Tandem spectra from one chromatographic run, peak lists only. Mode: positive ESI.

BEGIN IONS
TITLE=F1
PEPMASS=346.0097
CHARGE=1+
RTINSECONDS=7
70.0658 206
112.0995 999
114.9363 62
174.0090 73
217.0303 247
230.0018 89
243.0079 72
294.8767 72
302.0236 337
303.0253 70
322.8663 65
342.8790 60
346.0143 71
END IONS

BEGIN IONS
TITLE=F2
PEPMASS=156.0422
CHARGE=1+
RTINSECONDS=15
74.0966 167
75.0999 8
96.9217 16
96.9685 14
98.9189 18
110.0712 57
112.0522 14
130.0629 122
156.0420 999
END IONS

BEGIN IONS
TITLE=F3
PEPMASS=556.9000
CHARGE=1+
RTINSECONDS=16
80.9479 414
82.9449 124
90.9766 70
96.9218 471
98.9189 292
112.8957 999
114.8931 291
135.0029 106
162.0523 54
191.0403 151
196.8682 55
198.8622 56
207.0149 87
226.9511 55
232.8961 71
234.8936 66
238.8454 58
403.0073 886
404.0104 104
460.9660 232
462.9646 151
520.9236 72
END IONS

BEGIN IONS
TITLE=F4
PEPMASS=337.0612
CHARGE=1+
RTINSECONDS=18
62.9820 32
72.0810 15
96.9217 37
132.0033 155
138.0526 67
146.0188 53
160.0343 34
164.0292 36
175.0454 80
178.0087 51
203.0767 131
204.0243 260
205.0279 23
217.0558 65
221.0522 19
221.0871 53
233.0507 57
235.0664 18
247.0661 61
261.0451 31
279.0555 158
337.0611 999
END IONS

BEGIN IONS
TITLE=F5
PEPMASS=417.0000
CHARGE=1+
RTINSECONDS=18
199.9907 282
255.0322 99
269.0476 48
323.0197 70
337.0351 63
359.0435 84
381.0255 999
382.0283 119
END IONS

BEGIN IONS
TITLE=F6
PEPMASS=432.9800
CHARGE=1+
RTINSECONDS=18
80.9479 139
82.9449 62
135.0029 52
337.0611 127
359.0432 68
396.9987 999
398.0019 119
398.9985 60
END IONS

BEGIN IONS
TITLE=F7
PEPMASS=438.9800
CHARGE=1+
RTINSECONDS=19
80.9479 44
199.9936 43
381.0246 135
403.0076 999
404.0107 117
END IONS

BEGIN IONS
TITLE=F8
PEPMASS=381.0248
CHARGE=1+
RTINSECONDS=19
62.9820 127
80.9479 230
82.9450 176
96.9218 68
132.0032 42
135.0030 126
150.9767 44
162.0500 134
164.9300 219
191.0404 83
199.9908 571
203.0527 950
204.0607 51
207.0141 68
212.9999 45
255.0323 180
269.0478 64
323.0193 138
337.0349 95
353.0304 49
381.0255 999
END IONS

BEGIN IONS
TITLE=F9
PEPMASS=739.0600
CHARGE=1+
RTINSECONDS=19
80.9481 42
96.9226 144
98.9196 53
112.8957 356
114.8943 142
191.0412 78
199.9905 379
203.0561 165
255.0359 104
269.0531 108
315.0793 999
316.0880 100
331.0525 155
353.0430 98
359.0420 208
381.0238 260
403.0078 523
404.0157 80
END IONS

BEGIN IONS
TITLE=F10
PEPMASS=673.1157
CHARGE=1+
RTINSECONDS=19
199.9907 75
203.0769 43
204.0244 90
279.0558 48
315.0788 659
316.0823 100
337.0613 999
338.0647 127
381.0254 364
382.0289 43
673.1153 61
END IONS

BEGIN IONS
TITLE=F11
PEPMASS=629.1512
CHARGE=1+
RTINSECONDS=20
204.0243 62
315.0788 137
337.0611 999
338.0643 125
END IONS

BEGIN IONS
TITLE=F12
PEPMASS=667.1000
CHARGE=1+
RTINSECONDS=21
315.0788 496
316.0824 62
331.0529 161
375.0153 999
376.0177 117
377.0165 46
END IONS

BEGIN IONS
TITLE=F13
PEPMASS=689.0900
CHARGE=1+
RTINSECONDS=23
176.0665 55
315.0790 999
316.0875 140
337.0670 51
353.0350 735
354.0432 65
396.9979 441
END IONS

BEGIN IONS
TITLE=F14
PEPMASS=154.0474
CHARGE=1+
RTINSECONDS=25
72.9374 57
95.0603 58
110.0713 999
113.9636 138
131.9742 70
154.0490 394
END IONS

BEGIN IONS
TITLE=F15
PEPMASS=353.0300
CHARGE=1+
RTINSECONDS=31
96.9583 55
123.9829 62
134.9991 158
141.9985 45
160.0613 40
163.0313 37
186.0073 57
197.0797 79
215.0872 262
249.0366 48
251.0122 178
263.0435 47
265.0508 132
266.0533 41
267.0452 340
293.0269 53
294.9965 50
308.9036 52
309.0431 175
311.0342 283
337.0200 163
353.0312 999
END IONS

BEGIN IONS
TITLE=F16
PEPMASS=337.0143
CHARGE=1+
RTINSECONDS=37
70.0658 65
116.9676 238
132.0051 179
141.9977 422
156.0153 166
183.0269 64
195.0270 232
197.0795 674
203.0788 86
204.0246 352
215.0871 999
216.0912 99
221.0904 76
247.0685 76
249.0371 80
267.0447 920
268.0503 198
279.0600 169
285.0602 201
293.0287 219
311.0342 462
317.0577 89
END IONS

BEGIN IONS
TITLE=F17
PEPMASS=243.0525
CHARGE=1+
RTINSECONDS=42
56.9652 223
59.0612 46
81.0704 41
84.0815 44
84.9605 999
85.0291 41
85.0650 40
102.0922 260
102.9703 245
114.0661 466
120.9823 177
123.1181 70
129.0232 42
132.0824 50
147.0349 220
175.0304 122
193.0384 230
193.1406 71
203.0235 246
203.0554 130
211.0519 167
221.0366 700
END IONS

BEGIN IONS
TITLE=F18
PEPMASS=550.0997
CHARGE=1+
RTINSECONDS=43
112.0994 53
146.0600 169
188.0706 999
189.0740 124
205.0972 344
302.0181 77
346.0145 45
347.0225 44
END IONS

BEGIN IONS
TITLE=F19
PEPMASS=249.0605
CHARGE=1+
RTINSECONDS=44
91.9280 11
116.0716 49
117.9883 21
146.0612 32
176.0720 13
185.9294 26
188.0732 71
189.0766 16
194.9462 13
203.9381 118
208.9432 114
226.9545 172
249.0604 999
END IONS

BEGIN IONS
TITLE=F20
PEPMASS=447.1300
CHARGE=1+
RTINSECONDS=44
188.0734 164
192.0347 75
217.0685 150
261.0540 999
262.0609 116
279.0644 296
430.1134 59
END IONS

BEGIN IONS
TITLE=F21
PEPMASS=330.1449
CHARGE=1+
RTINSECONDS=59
56.9652 76
121.8879 46
133.0319 49
164.0718 65
194.0838 61
194.9455 86
195.0783 60
195.0943 285
217.0886 60
225.0574 234
243.0641 409
252.1129 949
253.1203 230
261.0790 100
263.0099 59
269.0471 106
287.0540 531
305.0685 192
308.9041 79
312.1379 354
313.1417 66
330.1436 999
END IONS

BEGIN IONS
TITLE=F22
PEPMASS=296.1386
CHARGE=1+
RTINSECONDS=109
84.9604 57
89.0606 135
104.0538 41
119.0620 51
120.0819 39
133.0872 116
158.8929 26
186.9256 28
204.9354 58
212.1187 43
214.9207 51
217.1692 26
232.9280 338
250.9423 174
254.9108 198
256.9084 62
271.2996 31
272.9202 197
274.9211 41
278.1306 64
296.1383 999
END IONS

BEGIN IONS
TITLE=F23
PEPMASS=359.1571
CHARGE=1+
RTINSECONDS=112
102.0916 59
109.0334 43
121.8883 50
266.1194 109
267.1171 208
282.1109 999
283.1181 232
285.1270 213
296.0978 101
296.1286 139
310.1096 150
323.0610 55
END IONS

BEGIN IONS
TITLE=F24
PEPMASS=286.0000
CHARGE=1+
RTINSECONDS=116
165.9953 67
181.0170 406
183.0347 66
184.0070 61
199.0278 999
200.0342 74
201.0453 53
217.0384 121
244.9829 91
262.9889 674
263.9959 95
280.9992 604
282.0067 57
END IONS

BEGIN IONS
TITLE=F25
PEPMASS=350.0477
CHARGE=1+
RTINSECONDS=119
181.0176 362
199.0278 610
200.0336 44
217.0400 53
244.9820 104
262.9630 71
262.9887 999
263.9954 103
280.9990 798
286.0043 267
304.0202 138
END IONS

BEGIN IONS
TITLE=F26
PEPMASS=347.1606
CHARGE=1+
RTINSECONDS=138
107.0500 59
112.1007 62
227.1203 84
228.1047 53
255.1119 408
256.1201 90
273.0950 43
273.1226 867
274.1098 154
274.1342 146
287.1414 70
315.0975 49
315.1326 999
316.1365 237
329.1483 149
330.1560 55
347.1653 625
END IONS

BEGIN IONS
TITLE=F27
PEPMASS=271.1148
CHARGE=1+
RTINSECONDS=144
84.9600 9
271.1145 999
END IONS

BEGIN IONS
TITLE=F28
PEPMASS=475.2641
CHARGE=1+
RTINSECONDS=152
81.0705 44
86.0968 45
102.0913 999
103.0396 55
123.1183 169
133.0869 50
184.1719 57
214.8846 42
265.7404 41
318.0173 44
381.0919 43
446.3387 49
END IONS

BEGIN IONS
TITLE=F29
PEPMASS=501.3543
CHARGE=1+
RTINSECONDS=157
102.0913 999
118.0876 84
123.1181 93
501.3540 449
END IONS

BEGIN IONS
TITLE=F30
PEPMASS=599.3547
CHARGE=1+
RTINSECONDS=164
56.0134 43
81.0708 295
102.0913 999
220.9728 75
298.1655 479
538.1914 65
599.3592 117
END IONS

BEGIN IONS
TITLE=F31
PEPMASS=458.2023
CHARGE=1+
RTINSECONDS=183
66.0110 41
73.9791 43
117.0561 63
117.9990 55
131.0715 56
143.0862 69
145.1032 332
159.9560 49
173.0979 77
173.1347 217
179.9014 50
189.0933 60
201.1295 114
207.0978 46
219.1409 269
247.1325 999
248.1388 98
265.1448 56
302.8281 54
END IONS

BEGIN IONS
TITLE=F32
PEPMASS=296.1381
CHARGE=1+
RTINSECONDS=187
74.0603 469
84.9605 202
104.0877 40
123.1182 49
133.0658 70
176.9405 87
188.0236 50
194.9517 54
195.0950 187
204.9362 204
206.0603 50
206.0801 52
214.9209 63
222.9469 53
226.9573 86
232.9277 999
244.9678 68
250.9381 582
254.9510 53
264.1172 209
296.1380 443
END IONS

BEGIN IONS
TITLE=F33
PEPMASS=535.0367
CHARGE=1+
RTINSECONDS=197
142.0705 71
144.0842 114
188.0740 999
189.0796 80
293.9569 146
301.9797 255
302.9873 715
303.9888 135
347.9749 123
348.9753 419
349.9856 79
535.0358 170
END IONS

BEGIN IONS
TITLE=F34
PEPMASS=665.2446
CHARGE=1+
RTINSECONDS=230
101.0243 171
162.0565 98
172.0783 134
187.0890 128
188.0706 771
205.1002 184
215.0836 112
229.0999 65
232.0856 88
233.0918 442
269.0960 183
291.1005 119
315.0623 69
315.1010 999
315.1379 935
316.1048 170
316.1414 165
333.1078 314
443.1437 219
511.1989 247
512.2063 98
529.2175 130
END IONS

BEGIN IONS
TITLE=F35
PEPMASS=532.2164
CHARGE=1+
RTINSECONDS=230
56.9655 65
89.0603 85
136.9227 62
154.9340 246
172.9427 999
190.9533 781
195.9588 756
213.9693 571
365.2039 51
427.1464 261
428.1561 96
445.1561 673
446.1611 209
486.1835 184
487.1941 44
END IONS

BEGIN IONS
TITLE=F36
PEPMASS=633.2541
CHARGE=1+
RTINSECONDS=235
89.0605 118
299.1069 57
299.1379 999
300.1412 200
427.1549 42
429.1718 100
END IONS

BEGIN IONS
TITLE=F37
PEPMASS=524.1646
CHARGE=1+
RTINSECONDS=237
87.0030 61
89.1197 59
102.0665 50
107.9515 66
130.9678 387
148.9789 999
165.0931 82
184.0750 93
194.7928 69
204.8374 66
210.9254 113
228.9360 133
254.2056 282
255.2099 414
344.6965 68
424.1053 134
END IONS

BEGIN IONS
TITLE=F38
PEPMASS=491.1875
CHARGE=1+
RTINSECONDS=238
84.9236 46
89.0602 93
93.8658 56
135.0816 115
172.9447 273
190.9558 92
195.9598 96
347.1947 97
409.1371 66
427.1460 477
445.1575 999
446.1684 315
END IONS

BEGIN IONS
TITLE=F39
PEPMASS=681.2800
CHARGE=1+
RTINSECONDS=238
299.1381 999
300.1423 199
429.1647 242
430.1747 49
END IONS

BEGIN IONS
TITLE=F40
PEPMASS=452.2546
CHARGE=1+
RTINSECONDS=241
51.8941 46
81.0706 70
119.0615 65
124.8451 62
134.0607 231
212.1183 949
213.1243 123
413.2716 110
434.2516 229
452.2545 999
END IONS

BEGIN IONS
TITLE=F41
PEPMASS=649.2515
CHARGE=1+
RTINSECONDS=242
89.0603 304
93.8744 69
133.0870 270
156.0920 77
156.1031 272
156.9031 76
164.1888 77
183.0113 86
184.0754 138
219.1359 182
255.1161 185
276.2664 77
299.1380 999
301.1204 150
315.1372 173
427.1555 104
447.3514 97
639.5067 100
END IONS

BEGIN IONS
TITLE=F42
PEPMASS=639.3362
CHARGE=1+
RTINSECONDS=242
81.0706 46
99.0445 61
145.1022 44
147.1185 41
173.1341 58
253.1710 55
253.1944 999
254.2020 197
271.2050 394
272.2122 105
409.2798 42
447.2447 176
448.2461 56
END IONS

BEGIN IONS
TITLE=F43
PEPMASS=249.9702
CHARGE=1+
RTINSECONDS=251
93.0697 135
109.1022 65
121.0658 70
121.1024 109
185.9277 234
203.9383 648
208.9435 547
209.9470 71
226.9327 60
226.9540 999
227.9575 78
END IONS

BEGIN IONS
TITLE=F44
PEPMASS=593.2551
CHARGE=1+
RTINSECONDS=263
73.0292 57
101.0742 48
119.0868 81
121.1030 57
180.1020 374
184.0752 98
229.9662 207
260.1792 54
271.8373 54
303.1731 123
350.7578 62
428.2872 117
454.2631 759
455.2739 108
472.2731 999
473.2772 356
520.9562 59
552.2299 587
553.2415 202
END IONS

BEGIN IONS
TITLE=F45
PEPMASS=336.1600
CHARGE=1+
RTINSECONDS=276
123.1168 149
124.1137 348
136.0526 999
137.0579 53
138.0495 221
162.0700 47
242.1425 69
336.1625 152
END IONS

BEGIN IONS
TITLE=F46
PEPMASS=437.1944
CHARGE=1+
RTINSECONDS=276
81.0706 77
85.0290 84
87.0879 52
91.9219 52
91.9273 81
174.8170 62
177.8784 66
184.0747 200
289.8178 68
437.1934 999
END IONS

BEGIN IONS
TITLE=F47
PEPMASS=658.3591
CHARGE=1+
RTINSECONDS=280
110.0601 999
147.1187 54
159.1189 54
192.1018 79
213.1673 122
229.1623 65
241.1624 53
319.2411 149
321.2567 90
337.2517 482
338.2557 153
339.2687 159
355.2628 252
356.2680 88
446.3053 180
447.3175 74
448.3203 280
464.3159 653
465.3184 231
466.3351 70
482.3284 96
483.3386 65
END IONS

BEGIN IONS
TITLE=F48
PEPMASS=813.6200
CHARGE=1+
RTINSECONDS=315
86.0964 110
124.9998 49
184.0733 999
185.0768 105
END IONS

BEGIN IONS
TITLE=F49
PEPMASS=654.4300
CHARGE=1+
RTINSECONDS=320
86.0973 86
104.1080 54
149.0980 41
165.0909 999
166.0944 122
184.0734 594
185.0771 64
425.3500 42
443.3492 49
END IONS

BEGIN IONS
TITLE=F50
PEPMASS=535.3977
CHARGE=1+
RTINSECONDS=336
85.0284 59
95.0854 47
283.1868 65
339.2500 999
340.2533 228
535.3973 348
END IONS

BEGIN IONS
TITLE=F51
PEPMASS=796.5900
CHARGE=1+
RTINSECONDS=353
86.0964 194
124.9999 48
146.9818 184
184.0733 999
185.0766 53
END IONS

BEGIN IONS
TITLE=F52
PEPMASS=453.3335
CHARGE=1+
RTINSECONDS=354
57.0707 73
69.0705 41
95.0858 49
187.0366 999
188.0419 72
413.2641 375
417.3813 41
453.3323 340
END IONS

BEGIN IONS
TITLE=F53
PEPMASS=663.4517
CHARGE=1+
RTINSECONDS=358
69.0674 19
73.0292 125
78.9886 20
81.0769 21
91.9231 26
148.9167 21
184.0758 97
330.1209 27
343.2268 20
359.2178 203
361.2392 100
530.8881 23
617.0446 27
623.4703 33
663.4543 999
END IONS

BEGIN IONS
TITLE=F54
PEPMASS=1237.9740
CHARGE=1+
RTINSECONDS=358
325.2164 43
339.2498 52
361.2320 999
362.2354 178
619.4890 81
641.4716 355
642.4745 109
END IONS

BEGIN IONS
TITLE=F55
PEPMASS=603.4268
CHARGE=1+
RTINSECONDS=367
77.9652 75
77.9696 369
103.9852 140
116.9927 161
121.1020 73
131.0090 142
131.9773 61
181.1557 57
239.9290 68
267.1326 999
268.1394 65
324.2024 942
325.2130 237
467.3506 98
END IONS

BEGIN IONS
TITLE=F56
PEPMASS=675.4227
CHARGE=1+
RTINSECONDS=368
86.0973 77
184.0733 999
675.4230 220
END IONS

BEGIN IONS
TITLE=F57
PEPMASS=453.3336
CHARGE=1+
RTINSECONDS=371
80.9485 50
187.0365 999
188.0426 109
413.2719 43
453.3317 274
END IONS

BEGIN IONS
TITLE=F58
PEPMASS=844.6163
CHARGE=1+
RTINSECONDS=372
85.0705 46
86.0969 75
146.9828 159
184.0758 327
252.2701 76
260.0273 55
264.2678 999
265.2756 215
517.4208 56
670.3187 56
END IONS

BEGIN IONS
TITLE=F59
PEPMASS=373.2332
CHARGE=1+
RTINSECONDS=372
90.9765 999
112.8796 40
327.2262 854
328.2351 210
334.4106 43
357.8278 43
373.2379 220
END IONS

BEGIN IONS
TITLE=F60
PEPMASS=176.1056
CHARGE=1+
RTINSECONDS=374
82.0526 347
88.0223 210
94.0532 109
95.0610 117
107.9673 52
134.0730 414
135.0791 999
136.0497 141
136.0857 50
161.0830 51
176.1054 677
END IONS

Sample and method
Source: Homo sapiens
Mass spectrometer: Q Exactive
Preparation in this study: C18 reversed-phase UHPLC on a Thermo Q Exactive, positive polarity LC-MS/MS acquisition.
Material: blood plasma
Method: C18 RP-UHPLC, positive mode, Q Exactive
Dataset: ONR HumanStudy
